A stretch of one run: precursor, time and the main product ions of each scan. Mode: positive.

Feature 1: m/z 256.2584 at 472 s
91.052   45
111.112   43
116.106   47
122.057   47
125.106   42
135.053   42
143.068   40
144.984   40
147.115   48
158.059   38
178.987   88
180.994   39
191.182   40
192.114   66
195.066   48
195.915   44
197.011   55
198.960   40
204.997   46
207.177   39
208.178   41
214.920   47
215.045   48
216.094   39
219.216   45
224.201   57
231.937   60
232.931   41
236.944   38
237.180   45
237.938   44
248.937   38
251.935   48
252.229   46
252.954   45
256.262   999

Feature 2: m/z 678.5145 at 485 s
158.963   184
226.953   263
260.085   245
322.979   162
339.276   180
341.274   197
349.310   202
363.253   188
364.258   377
365.265   180
366.026   162
376.287   171
388.837   162
392.342   188
395.316   166
405.316   210
461.379   219
494.585   202
528.271   193
541.144   298
542.882   175
546.803   237
564.861   197
590.934   206
591.461   999
592.463   307
604.491   552
605.492   210
611.765   166
618.785   188
641.271   184
648.119   166
654.076   193
658.968   171
675.040   184
676.536   188

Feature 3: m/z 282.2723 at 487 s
95.086   222
97.062   245
100.075   245
107.085   234
109.101   263
120.088   371
128.108   422
137.130   251
142.120   240
151.148   222
153.122   337
156.133   245
164.147   228
167.139   200
170.155   245
177.161   211
181.192   217
192.185   268
196.168   251
199.061   206
203.100   222
206.115   211
219.139   263
220.961   285
221.112   245
222.149   280
223.209   251
240.237   217
247.240   462
252.906   240
264.264   274
265.256   999
266.261   417
267.116   251
269.088   251
280.166   268

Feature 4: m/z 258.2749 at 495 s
109.099   64
117.092   69
125.130   59
126.895   69
174.154   61
177.039   96
178.983   56
185.100   63
188.995   76
192.942   63
195.033   53
207.171   59
218.940   78
219.071   93
224.162   63
233.045   61
234.936   61
252.941   66
255.251   70
256.132   66
256.265   297
258.278   999

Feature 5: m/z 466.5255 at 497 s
134.105   634
149.135   634
158.969   888
177.105   603
226.951   888
234.113   936
242.283   539
270.871   555
294.256   555
327.160   603
339.258   952
347.854   587
353.268   698
363.252   555
370.920   619
375.870   761
402.828   555
403.043   999
421.372   682
422.889   603
440.238   619
441.923   888
445.831   603
447.299   666
449.220   634
463.451   523

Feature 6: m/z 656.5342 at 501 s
135.012   138
144.099   91
158.107   113
174.151   93
218.140   101
235.135   89
236.146   581
237.156   98
267.127   219
304.262   113
341.276   172
381.316   135
419.345   111
428.334   285
429.346   170
444.270   93
445.235   91
445.802   89
446.350   999
447.347   549
448.343   234
484.795   98
488.804   116
491.245   108
508.573   116
529.398   108
536.779   125
539.787   116
545.316   96
547.819   91
555.256   111
556.805   113
567.816   96
577.059   130
639.157   103
640.431   101

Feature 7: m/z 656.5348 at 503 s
144.104   105
200.126   168
215.981   100
226.956   231
236.150   999
237.152   142
267.127   123
301.187   136
311.681   126
323.178   121
328.217   113
341.271   296
428.334   427
429.340   121
434.848   108
446.347   779
446.859   115
447.161   128
447.359   325
448.349   160
458.840   115
474.127   108
492.508   128
498.032   121
520.865   108
521.879   108
523.850   110
543.798   108
561.432   121
569.241   152
575.829   123
591.265   113
615.460   108
618.906   144
641.505   102
654.919   102

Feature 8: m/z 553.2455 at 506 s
115.969   666
163.152   981
220.941   876
226.940   736
242.922   701
248.162   894
263.124   736
271.093   772
278.218   649
285.116   736
288.916   824
289.925   684
353.055   789
403.175   684
419.181   842
420.176   824
430.925   719
434.834   666
453.131   684
467.780   772
484.097   754
518.128   649
533.031   719
533.306   806
536.985   894
537.504   701
538.493   754
550.323   614
550.436   631
551.346   999

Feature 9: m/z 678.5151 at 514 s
113.070   77
135.000   85
158.969   122
184.075   83
211.196   95
226.948   130
279.215   81
310.942   85
339.889   81
340.887   79
341.268   184
349.098   77
354.856   77
360.892   74
363.256   219
365.173   81
421.327   74
427.333   79
437.186   83
441.324   83
450.341   103
466.508   93
466.538   85
467.526   118
469.331   85
576.475   101
591.460   468
592.466   387
593.473   93
604.490   174
605.494   201
610.810   105
637.155   77
643.304   83
676.634   81
678.524   999

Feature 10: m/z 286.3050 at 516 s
48.962   207
113.131   184
137.020   212
187.091   212
198.902   226
217.111   184
220.935   377
228.062   259
234.183   311
244.943   203
246.172   231
257.009   165
268.306   476
284.294   999
284.331   485
284.763   184

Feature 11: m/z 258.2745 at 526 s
111.114   83
121.052   69
123.073   85
135.049   156
139.101   106
155.192   71
160.909   79
165.159   73
170.106   77
173.973   91
178.986   102
180.994   100
190.163   73
207.176   87
213.923   83
219.092   83
221.147   112
223.132   85
228.188   73
236.929   77
246.947   102
256.075   89
256.263   46
256.286   93
258.278   999

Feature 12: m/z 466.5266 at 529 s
97.099   21
140.919   22
153.823   17
173.078   19
173.112   23
174.942   16
182.071   15
187.082   19
188.101   21
197.108   20
242.278   14
243.288   35
262.929   16
270.313   14
288.925   17
295.160   19
297.243   17
301.136   20
308.070   25
320.942   18
350.258   20
353.263   17
358.705   16
398.921   15
403.361   20
419.856   16
430.916   19
445.405   19
463.288   17
463.453   19
466.533   999

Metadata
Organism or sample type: Cyanobacteria
MS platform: maXis
Preparation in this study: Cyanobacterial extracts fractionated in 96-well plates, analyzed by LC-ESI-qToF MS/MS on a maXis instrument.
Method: LC-ESI-qToF MS/MS, maXis
Dataset: Cyanobacteria
